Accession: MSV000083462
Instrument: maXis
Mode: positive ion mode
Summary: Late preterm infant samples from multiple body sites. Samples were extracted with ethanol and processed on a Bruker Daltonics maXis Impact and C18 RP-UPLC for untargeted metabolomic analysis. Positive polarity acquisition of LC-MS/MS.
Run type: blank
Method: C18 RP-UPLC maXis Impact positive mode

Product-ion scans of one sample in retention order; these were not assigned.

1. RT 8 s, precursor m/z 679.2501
TOP, >50%: 365.1366. HIGH, 20-50%: 337.1052 / 366.1399. MID, 5-20%: 338.1076. LOW, <5%: 339.1044 / 367.1395.

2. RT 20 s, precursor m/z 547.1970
TOP, >50%: 337.1056. HIGH, 20-50%: 338.1082. MID, 5-20%: 233.0785. LOW, <5%: 234.0795 / 339.1129 / 365.1388.

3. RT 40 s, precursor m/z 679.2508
TOP, >50%: 365.1366. HIGH, 20-50%: 337.1052 / 366.1391. MID, 5-20%: 338.1079. LOW, <5%: 339.1108 / 367.1446.

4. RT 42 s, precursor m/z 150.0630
TOP, >50%: 105.0354. HIGH, 20-50%: 95.0494. MID, 5-20%: 77.0409 / 106.0395. LOW, <5%: 150.0654.

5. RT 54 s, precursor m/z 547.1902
TOP, >50%: 337.1055. HIGH, 20-50%: 338.1083. MID, 5-20%: 233.0780. LOW, <5%: 234.0782 / 338.0638 / 339.1073.

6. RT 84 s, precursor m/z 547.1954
TOP, >50%: 337.1047. MID, 5-20%: 233.0780 / 338.1086. LOW, <5%: 234.0820 / 336.9920 / 339.1104.

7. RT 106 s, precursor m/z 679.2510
TOP, >50%: 337.1055 / 365.1360. HIGH, 20-50%: 366.1401. MID, 5-20%: 338.1072. LOW, <5%: 339.1105 / 365.0617 / 367.1444.

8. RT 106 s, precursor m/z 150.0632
TOP, >50%: 105.0357. HIGH, 20-50%: 95.0501. MID, 5-20%: 77.0402 / 106.0386. LOW, <5%: 150.0630.

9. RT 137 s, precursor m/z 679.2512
TOP, >50%: 337.1055 / 365.1362. MID, 5-20%: 338.1088 / 366.1403. LOW, <5%: 243.0952 / 339.1095 / 367.1464 / 368.1477.

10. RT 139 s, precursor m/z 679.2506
TOP, >50%: 337.1056 / 365.1366. MID, 5-20%: 338.1075 / 366.1389. LOW, <5%: 339.1125 / 367.1389.

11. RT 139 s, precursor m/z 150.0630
TOP, >50%: 105.0352. MID, 5-20%: 77.0395 / 95.0497 / 106.0374. LOW, <5%: 96.0534.

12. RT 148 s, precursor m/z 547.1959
TOP, >50%: 337.1056. HIGH, 20-50%: 338.1082. MID, 5-20%: 233.0791. LOW, <5%: 234.0849 / 285.0610 / 339.1130 / 399.0780.

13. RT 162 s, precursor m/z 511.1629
TOP, >50%: 233.0785 / 301.0742. MID, 5-20%: 234.0801 / 302.0546 / 302.0778 / 337.1038.

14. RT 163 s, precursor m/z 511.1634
TOP, >50%: 233.0782 / 301.0722. MID, 5-20%: 215.0229 / 233.0426 / 234.0810 / 302.0800 / 371.0766. LOW, <5%: 235.0880.

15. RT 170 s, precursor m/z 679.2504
TOP, >50%: 337.1040 / 365.1365. HIGH, 20-50%: 366.1396. MID, 5-20%: 338.1095 / 367.1408. LOW, <5%: 149.0616 / 365.0345 / 366.0904.

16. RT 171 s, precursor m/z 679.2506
TOP, >50%: 337.1050 / 365.1359. HIGH, 20-50%: 366.1392. MID, 5-20%: 338.1075. LOW, <5%: 339.1110 / 367.1443.

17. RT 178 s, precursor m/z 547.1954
TOP, >50%: 337.1052. MID, 5-20%: 233.0777 / 338.1082. LOW, <5%: 149.0580 / 234.0865 / 336.9824 / 339.1125.

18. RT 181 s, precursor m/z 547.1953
TOP, >50%: 337.1049. HIGH, 20-50%: 338.1076. MID, 5-20%: 233.0795. LOW, <5%: 337.0074 / 339.1080 / 365.1324.

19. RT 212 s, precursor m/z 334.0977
TOP, >50%: 149.0600. HIGH, 20-50%: 105.0339. MID, 5-20%: 150.0647. LOW, <5%: 95.0494 / 123.1198 / 179.0003 / 197.0134 / 215.0231.

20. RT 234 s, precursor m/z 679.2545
TOP, >50%: 337.1038 / 365.1377. HIGH, 20-50%: 366.1418. MID, 5-20%: 338.1085. LOW, <5%: 243.0994 / 339.1131 / 365.0475 / 367.1458.

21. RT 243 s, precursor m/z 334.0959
TOP, >50%: 149.0601. HIGH, 20-50%: 105.0345. MID, 5-20%: 150.0620 / 215.0228. LOW, <5%: 149.0151 / 151.0668 / 179.0022 / 197.0111 / 285.0623.

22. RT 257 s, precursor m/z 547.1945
TOP, >50%: 337.1056. HIGH, 20-50%: 338.1088. MID, 5-20%: 233.0800. LOW, <5%: 234.0793 / 235.0804 / 339.1101.

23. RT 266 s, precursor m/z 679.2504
TOP, >50%: 337.1055 / 365.1366. HIGH, 20-50%: 366.1392. MID, 5-20%: 338.1093. LOW, <5%: 337.0479 / 367.1429.

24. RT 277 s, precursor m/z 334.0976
TOP, >50%: 149.0607. HIGH, 20-50%: 105.0346. MID, 5-20%: 150.0636. LOW, <5%: 95.0522 / 106.0371 / 179.0078 / 197.0133 / 215.0231.

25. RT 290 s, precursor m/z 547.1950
TOP, >50%: 337.1055. HIGH, 20-50%: 338.1071. MID, 5-20%: 233.0778. LOW, <5%: 234.0844 / 407.0529.

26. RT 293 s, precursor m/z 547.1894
TOP, >50%: 337.1060. HIGH, 20-50%: 338.1093. MID, 5-20%: 233.0797. LOW, <5%: 197.0153 / 234.0811 / 339.1040 / 407.0580.

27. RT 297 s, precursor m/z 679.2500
TOP, >50%: 337.1051 / 365.1372. MID, 5-20%: 338.1082 / 366.1398. LOW, <5%: 337.0449 / 339.1069 / 367.1442 / 391.0881.

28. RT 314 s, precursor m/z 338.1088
TOP, >50%: 338.1084. HIGH, 20-50%: 215.0240.

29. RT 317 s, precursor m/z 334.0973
TOP, >50%: 149.0596. MID, 5-20%: 105.0338 / 150.0626. LOW, <5%: 106.0386 / 149.0228 / 179.0000 / 197.0107 / 215.0253.

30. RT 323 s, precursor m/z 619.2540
TOP, >50%: 409.1623 / 540.0057. HIGH, 20-50%: 410.1664 / 477.9897 / 558.0157. MID, 5-20%: 331.9534 / 351.9651 / 393.9724 / 413.9790 / 415.9741 / 455.9873 / 457.9846 / 475.9926 / 541.0064.

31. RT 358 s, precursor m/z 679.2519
TOP, >50%: 337.1052 / 365.1366. HIGH, 20-50%: 366.1389. MID, 5-20%: 338.1074. LOW, <5%: 339.1122 / 367.1443.

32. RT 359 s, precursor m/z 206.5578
TOP, >50%: 105.0354 / 197.0123. HIGH, 20-50%: 179.0016. MID, 5-20%: 77.0407 / 95.0504 / 106.0402 / 150.9846 / 160.9921 / 168.9984 / 180.0051 / 198.0151.

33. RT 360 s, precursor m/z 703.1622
TOP, >50%: 407.0573. HIGH, 20-50%: 408.0616 / 409.0547. MID, 5-20%: 389.0468 / 391.0456 / 410.0582. LOW, <5%: 149.0594 / 197.0113 / 215.0227 / 267.0548 / 285.0645 / 371.0791 / 390.0497 / 425.0685.

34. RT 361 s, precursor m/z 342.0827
TOP, >50%: 105.0345. HIGH, 20-50%: 149.0602 / 163.0758. MID, 5-20%: 106.0377 / 150.9840 / 168.9939 / 195.0098 / 212.9843 / 230.9934 / 239.0021 / 283.0251. LOW, <5%: 77.0396 / 150.0627 / 265.0120.

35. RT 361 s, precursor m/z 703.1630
TOP, >50%: 407.0576. HIGH, 20-50%: 409.0547. MID, 5-20%: 285.0654 / 389.0473 / 408.0611 / 410.0575. LOW, <5%: 149.0605 / 197.0126 / 215.0246 / 267.0529 / 371.0793 / 390.0510 / 391.0457 / 425.0701.

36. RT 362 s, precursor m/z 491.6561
TOP, >50%: 334.0968. HIGH, 20-50%: 105.0346 / 149.0600 / 475.1078. MID, 5-20%: 197.0118 / 215.0236 / 267.0554 / 285.0657 / 335.0981 / 371.0805 / 389.0917 / 476.1096. LOW, <5%: 150.0622 / 345.0659.

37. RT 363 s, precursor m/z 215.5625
TOP, >50%: 105.0357 / 197.0117. HIGH, 20-50%: 179.0013. MID, 5-20%: 77.0398 / 95.0504 / 106.0397 / 160.9899 / 198.0143.

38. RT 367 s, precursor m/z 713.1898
TOP, >50%: 399.0752 / 417.0872. MID, 5-20%: 149.0595 / 285.0663 / 337.1031 / 338.1079 / 371.0804 / 389.0919 / 400.0793 / 418.0913. LOW, <5%: 339.1056 / 401.0819 / 407.0530 / 419.0953.

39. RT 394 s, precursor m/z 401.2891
TOP, >50%: 401.2873. MID, 5-20%: 105.0345 / 149.0589 / 215.0215 / 382.4026 / 399.3086. LOW, <5%: 163.0779 / 178.9987 / 197.0102 / 287.0713 / 296.2951 / 297.2974 / 371.0826 / 399.0775.

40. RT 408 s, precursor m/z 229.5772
TOP, >50%: 105.0361 / 197.0138 / 215.0228. HIGH, 20-50%: 179.0005. MID, 5-20%: 95.0487 / 160.9933 / 163.0753 / 217.0263.

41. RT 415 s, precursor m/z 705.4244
TOP, >50%: 365.1365. MID, 5-20%: 366.1405 / 705.4211. LOW, <5%: 163.0806 / 243.0999 / 247.2061 / 367.1443 / 407.0546.

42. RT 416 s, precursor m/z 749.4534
TOP, >50%: 749.4501. MID, 5-20%: 89.0612 / 133.0883 / 166.0908 / 746.9603. LOW, <5%: 124.0788 / 165.0908 / 177.1154 / 291.2346 / 337.1094 / 407.0586 / 407.2049 / 746.4380.

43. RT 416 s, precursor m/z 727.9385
TOP, >50%: 727.9380. MID, 5-20%: 121.0629 / 133.0858 / 166.0930 / 177.1142 / 247.2056 / 254.1481 / 291.2322 / 365.1398 / 407.0626 / 435.0913 / 724.4246 / 724.9258. LOW, <5%: 451.2204.

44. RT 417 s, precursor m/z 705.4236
TOP, >50%: 365.1365 / 705.4223. MID, 5-20%: 133.0862 / 366.1378 / 407.0582. LOW, <5%: 121.0646 / 124.0821 / 177.1132 / 291.2326 / 408.0563 / 409.0492 / 451.2326 / 702.4092 / 702.9167.

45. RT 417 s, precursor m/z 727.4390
TOP, >50%: 727.4352. MID, 5-20%: 89.0602 / 133.0866 / 144.0809 / 337.1088 / 724.9261. LOW, <5%: 121.0657 / 291.2365 / 365.1341 / 407.0532 / 407.1995 / 451.2373 / 724.4269 / 725.4419.

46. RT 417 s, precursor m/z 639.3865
TOP, >50%: 639.3816. MID, 5-20%: 365.1369. LOW, <5%: 102.0699 / 121.0667 / 133.0859 / 177.1140 / 247.2011 / 291.2353 / 407.1992 / 636.3627 / 636.8731 / 637.3658.

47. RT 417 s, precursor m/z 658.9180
TOP, >50%: 133.0866 / 165.0939 / 247.2072. HIGH, 20-50%: 87.0456 / 89.0605 / 121.0656 / 177.1149 / 291.2372 / 495.2554.

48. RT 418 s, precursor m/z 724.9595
TOP, >50%: 89.0593 / 133.0862 / 177.1117 / 247.2092 / 365.1351. HIGH, 20-50%: 166.0916.

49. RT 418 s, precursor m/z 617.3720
TOP, >50%: 540.0071 / 617.3697. HIGH, 20-50%: 337.1061 / 393.9704 / 415.9750 / 477.9900 / 558.0176. MID, 5-20%: 289.9458 / 331.9536 / 413.9777 / 455.9922 / 457.9853 / 475.9943 / 614.3618.

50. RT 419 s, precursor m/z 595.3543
TOP, >50%: 595.3557. MID, 5-20%: 133.0848 / 407.0532 / 592.3427 / 592.8517. LOW, <5%: 121.0657 / 177.1133 / 247.2078 / 365.1375 / 593.3433.

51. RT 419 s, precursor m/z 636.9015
TOP, >50%: 133.0850 / 147.0822 / 221.1414 / 247.2036 / 337.1015 / 391.0976 / 407.2073 / 451.2339.

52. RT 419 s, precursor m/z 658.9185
TOP, >50%: 133.0846 / 166.0892 / 247.2059 / 291.2328 / 337.1025.

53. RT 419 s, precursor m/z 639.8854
TOP, >50%: 639.8840. MID, 5-20%: 133.0819 / 337.1061 / 636.3799 / 637.3856. LOW, <5%: 121.0641 / 166.0862 / 177.1114 / 637.8633.

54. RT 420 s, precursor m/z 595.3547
TOP, >50%: 595.3568. MID, 5-20%: 592.3570. LOW, <5%: 407.0677.

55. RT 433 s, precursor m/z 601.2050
TOP, >50%: 601.2038. HIGH, 20-50%: 381.0961. MID, 5-20%: 233.0786 / 234.0818 / 382.0984 / 479.1699 / 480.1733. LOW, <5%: 89.0624 / 133.0851 / 365.1296 / 407.0590 / 409.0533 / 481.1720.

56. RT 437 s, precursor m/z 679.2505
TOP, >50%: 365.1366. HIGH, 20-50%: 337.1046 / 366.1392. MID, 5-20%: 338.1094. LOW, <5%: 339.1107 / 365.0362 / 367.1466 / 677.4320.

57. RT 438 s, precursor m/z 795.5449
TOP, >50%: 795.5443. MID, 5-20%: 337.1111.

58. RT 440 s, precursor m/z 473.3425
TOP, >50%: 473.3450. MID, 5-20%: 472.2999.

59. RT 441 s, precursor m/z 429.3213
TOP, >50%: 429.3190. MID, 5-20%: 105.0343 / 149.0613 / 197.0119 / 215.0198 / 407.0573.

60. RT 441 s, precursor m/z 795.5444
TOP, >50%: 795.5449. LOW, <5%: 792.6035.

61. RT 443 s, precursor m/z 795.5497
TOP, >50%: 795.5437. LOW, <5%: 337.1055.

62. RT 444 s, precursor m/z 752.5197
TOP, >50%: 752.5212. LOW, <5%: 337.1110 / 749.7075.

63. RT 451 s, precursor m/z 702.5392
TOP, >50%: 133.0865 / 184.0722 / 365.1380 / 407.0578. HIGH, 20-50%: 89.0606 / 177.1109 / 337.1024 / 409.0586 / 702.5491.

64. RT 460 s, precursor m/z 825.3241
TOP, >50%: 511.2105. HIGH, 20-50%: 512.2132. MID, 5-20%: 337.1058 / 513.2142. LOW, <5%: 338.1074 / 511.1157.

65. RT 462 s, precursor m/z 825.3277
TOP, >50%: 511.2095. HIGH, 20-50%: 512.2133. MID, 5-20%: 337.1065 / 513.2201. LOW, <5%: 338.1070 / 514.2238.

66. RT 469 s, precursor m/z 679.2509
TOP, >50%: 365.1368. HIGH, 20-50%: 337.1046 / 366.1388. MID, 5-20%: 338.1093 / 677.4844. LOW, <5%: 365.0453 / 367.1450.

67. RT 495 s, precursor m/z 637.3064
TOP, >50%: 581.2433. HIGH, 20-50%: 337.0233 / 393.0879 / 525.1815 / 582.2477 / 637.3056. MID, 5-20%: 147.1176 / 526.1829 / 583.2509. LOW, <5%: 239.0463 / 295.1090 / 338.0269 / 394.0896 / 469.1165.

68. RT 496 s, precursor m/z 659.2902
TOP, >50%: 659.2883. LOW, <5%: 582.2454 / 583.2550.

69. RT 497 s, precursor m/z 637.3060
TOP, >50%: 581.2430. HIGH, 20-50%: 337.0241 / 393.0874 / 525.1808 / 582.2468 / 637.3059. MID, 5-20%: 147.1177 / 394.0911 / 469.1183 / 526.1839 / 583.2497. LOW, <5%: 239.0463 / 295.1106 / 338.0287.

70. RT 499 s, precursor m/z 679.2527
TOP, >50%: 337.1056 / 365.1368. HIGH, 20-50%: 366.1406 / 581.2427. MID, 5-20%: 338.1085 / 393.0883 / 525.1805 / 582.2508 / 637.3046. LOW, <5%: 337.0312 / 337.0568 / 339.1111 / 367.1405 / 638.3121.

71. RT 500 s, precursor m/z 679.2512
TOP, >50%: 337.1057 / 365.1360. MID, 5-20%: 338.1085 / 366.1413 / 393.0886 / 581.2444 / 582.2492 / 637.3057 / 638.3116. LOW, <5%: 337.0246 / 367.1386 / 525.1803 / 526.1832 / 583.2438.

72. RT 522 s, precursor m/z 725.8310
TOP, >50%: 725.8308. MID, 5-20%: 99.0782 / 186.1229 / 215.1430 / 365.1357 / 409.7736 / 525.3504.

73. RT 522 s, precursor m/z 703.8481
TOP, >50%: 184.0739. HIGH, 20-50%: 365.1371. MID, 5-20%: 117.0918 / 175.1297 / 185.0768 / 233.1721 / 337.1071 / 366.1351.

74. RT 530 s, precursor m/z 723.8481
TOP, >50%: 184.0743 / 232.1155 / 380.7474 / 438.2947. HIGH, 20-50%: 186.1245 / 409.2724 / 467.8046 / 505.3328 / 525.3473 / 542.4893 / 666.4747.

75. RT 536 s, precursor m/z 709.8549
TOP, >50%: 365.1379. HIGH, 20-50%: 108.0862 / 175.1335 / 366.1440. MID, 5-20%: 117.0901 / 137.1056 / 157.1203 / 166.1269 / 291.2184 / 337.1075 / 447.2896 / 563.3799 / 621.4130 / 679.4694.

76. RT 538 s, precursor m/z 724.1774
TOP, >50%: 108.0870 / 175.1318 / 203.0965 / 337.1106 / 438.2909 / 438.7909 / 467.3103 / 496.3263 / 525.3479 / 679.4626.

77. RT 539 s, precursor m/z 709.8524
TOP, >50%: 365.1373. HIGH, 20-50%: 366.1392. MID, 5-20%: 99.0802 / 108.0849 / 115.0769 / 117.0922 / 137.1080 / 157.1261 / 166.1276 / 175.1341 / 233.1732 / 337.1073 / 389.2477 / 563.3687.

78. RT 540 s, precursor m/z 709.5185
TOP, >50%: 365.1363. HIGH, 20-50%: 366.1395. MID, 5-20%: 108.0860 / 117.0903 / 137.1113 / 157.1229 / 166.1299 / 186.1257 / 233.1767 / 337.1062 / 367.1452 / 447.2925 / 621.4196 / 679.4617.

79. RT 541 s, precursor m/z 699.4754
TOP, >50%: 184.0736 / 699.4775. MID, 5-20%: 117.0898 / 175.1344 / 233.1771 / 337.1061. LOW, <5%: 87.0462 / 115.0731 / 125.0019 / 184.0275 / 384.3282.

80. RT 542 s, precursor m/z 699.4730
TOP, >50%: 184.0743 / 699.4785. HIGH, 20-50%: 384.3260. MID, 5-20%: 117.0912 / 185.0666 / 385.3327 / 401.3540 / 665.5913 / 666.6039. LOW, <5%: 124.9996 / 337.1009.

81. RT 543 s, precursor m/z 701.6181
TOP, >50%: 184.0736 / 384.3268 / 401.3536. HIGH, 20-50%: 385.3322 / 665.5993 / 699.4799 / 699.9813. MID, 5-20%: 117.0915 / 355.2981 / 365.1353 / 367.3002 / 402.3545 / 666.6060. LOW, <5%: 698.4722.

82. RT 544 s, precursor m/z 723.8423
TOP, >50%: 117.0888 / 155.0776 / 232.1112 / 389.2660 / 409.2739 / 438.2918 / 438.8049 / 467.3043 / 496.3357 / 505.3283 / 563.3643 / 679.4572.

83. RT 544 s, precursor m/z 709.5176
TOP, >50%: 365.1361. HIGH, 20-50%: 108.0872 / 117.0930 / 175.1338 / 366.1396. MID, 5-20%: 115.0736 / 137.1068 / 157.1258 / 166.1294 / 233.1770 / 337.1049 / 447.2980 / 563.3738 / 679.4701.

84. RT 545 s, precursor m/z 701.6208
TOP, >50%: 184.0731 / 384.3265 / 401.3539. HIGH, 20-50%: 385.3302 / 665.5975 / 699.4764 / 699.9783. MID, 5-20%: 117.0921 / 355.3008 / 365.1376 / 402.3561 / 666.6002 / 698.4600 / 698.9693.

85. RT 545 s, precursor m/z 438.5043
TOP, >50%: 438.5035. LOW, <5%: 149.0980 / 301.2196.

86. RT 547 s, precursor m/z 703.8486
TOP, >50%: 184.0735 / 384.3266. HIGH, 20-50%: 365.1377 / 401.3537 / 665.6005. MID, 5-20%: 117.0918 / 175.1344 / 185.0762 / 233.1755 / 355.3031 / 366.1389 / 385.3309 / 402.3562 / 666.5995.

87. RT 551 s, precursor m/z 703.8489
TOP, >50%: 184.0737. HIGH, 20-50%: 117.0919 / 175.1326 / 365.1365 / 384.3263. MID, 5-20%: 87.0456 / 99.0809 / 185.0779 / 233.1779 / 337.1060 / 366.1430 / 385.3323 / 401.3563 / 665.5977.

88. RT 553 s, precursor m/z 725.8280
TOP, >50%: 725.8315. MID, 5-20%: 337.1042. LOW, <5%: 117.0926 / 184.0758 / 389.2415 / 447.2888 / 467.3189 / 467.8161 / 496.3297 / 505.3360 / 525.3499 / 563.3834 / 621.4161 / 679.4561.

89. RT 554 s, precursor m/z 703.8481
TOP, >50%: 184.0747. HIGH, 20-50%: 117.0917 / 365.1381 / 384.3263. MID, 5-20%: 87.0452 / 108.0878 / 115.0749 / 175.1321 / 185.0760 / 366.1419 / 385.3303 / 401.3556 / 665.5963 / 666.5939.

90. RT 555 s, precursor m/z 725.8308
TOP, >50%: 725.8315. MID, 5-20%: 184.0734. LOW, <5%: 115.0776 / 117.0902 / 249.0649 / 313.2007 / 337.1084 / 409.2671 / 438.2871 / 467.3104 / 467.8132 / 496.3318 / 525.3526 / 554.3691.

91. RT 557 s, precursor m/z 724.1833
TOP, >50%: 108.0877 / 117.0933 / 184.0755 / 337.1043 / 389.2539 / 438.2891 / 683.2420. HIGH, 20-50%: 233.1796 / 380.2475 / 447.2845 / 505.3157 / 525.3492 / 563.3810 / 679.4589.
